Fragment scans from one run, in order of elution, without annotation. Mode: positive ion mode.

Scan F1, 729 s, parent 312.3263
312.328 100, 268.304 28, 215.039 17, 300.187 16, 99.081 15, 142.979 11, 270.279 10, 290.852 10, 310.316 9, 158.005 9, 184.884 8, 195.117 8, 310.121 8, 172.970 7

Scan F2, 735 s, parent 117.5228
75.945 100, 74.937 80, 76.932 60

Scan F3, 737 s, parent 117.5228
76.936 100, 104.939 88, 94.943 72

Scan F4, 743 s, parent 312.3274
312.326 100, 310.306 23, 89.977 15, 251.924 15, 218.168 14, 251.060 13, 133.975 12, 270.281 11, 90.978 10, 288.978 10, 272.172 8, 139.989 7, 268.300 7, 269.299 7

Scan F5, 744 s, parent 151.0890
151.091 100, 121.066 27, 110.084 25, 111.024 25, 109.076 21, 112.066 20, 123.975 18, 133.973 16, 132.090 12

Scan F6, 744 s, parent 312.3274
312.328 100, 125.096 11, 119.951 11, 163.900 10, 90.974 9, 295.323 8, 139.988 7, 184.888 7, 270.291 6, 157.141 5, 308.904 5, 310.206 4

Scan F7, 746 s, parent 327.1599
327.163 100, 279.905 29, 281.904 17, 243.889 13, 261.893 13, 263.894 13, 251.908 12, 253.911 11, 255.066 11, 256.892 10, 284.909 10, 90.978 10, 271.094 9, 297.155 8

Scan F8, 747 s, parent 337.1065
337.104 100, 158.975 12, 139.989 11, 186.884 11, 162.910 10, 209.152 10, 95.082 9, 330.827 8, 267.089 8, 335.213 7, 311.875 7, 194.977 6, 248.856 5, 256.163 5

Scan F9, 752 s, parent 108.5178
108.518 100, 99.512 29, 98.013 24

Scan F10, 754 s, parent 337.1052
337.108 100, 158.964 20, 335.187 15, 331.882 14, 161.126 13, 334.918 11, 274.844 10, 195.112 9, 210.233 9, 335.356 9, 186.881 8, 252.871 8, 282.271 8, 335.123 8

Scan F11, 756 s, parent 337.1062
337.103 100, 306.226 8, 190.903 8, 83.084 7, 99.038 7, 317.952 7, 158.962 6, 283.909 6, 177.105 6, 214.975 6, 266.144 6, 335.130 6, 251.910 5, 335.226 5

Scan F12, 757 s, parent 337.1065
337.108 100, 254.858 14, 111.983 13, 314.916 12, 253.060 12, 207.103 11, 294.812 11, 288.873 10, 119.087 10, 146.019 10, 289.156 9, 177.163 9, 251.030 9, 111.113 8

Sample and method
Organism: Citrus sinensis
Mass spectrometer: maXis 4G
Preparation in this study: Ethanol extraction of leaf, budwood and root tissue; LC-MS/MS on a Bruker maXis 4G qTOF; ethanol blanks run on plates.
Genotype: rootstock Sour Orange
Extract: ethanol
Setting: orchard grove
Health: Sick
Disease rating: 4
Strain: Parson Brown scion
Material: Budwood
Dataset: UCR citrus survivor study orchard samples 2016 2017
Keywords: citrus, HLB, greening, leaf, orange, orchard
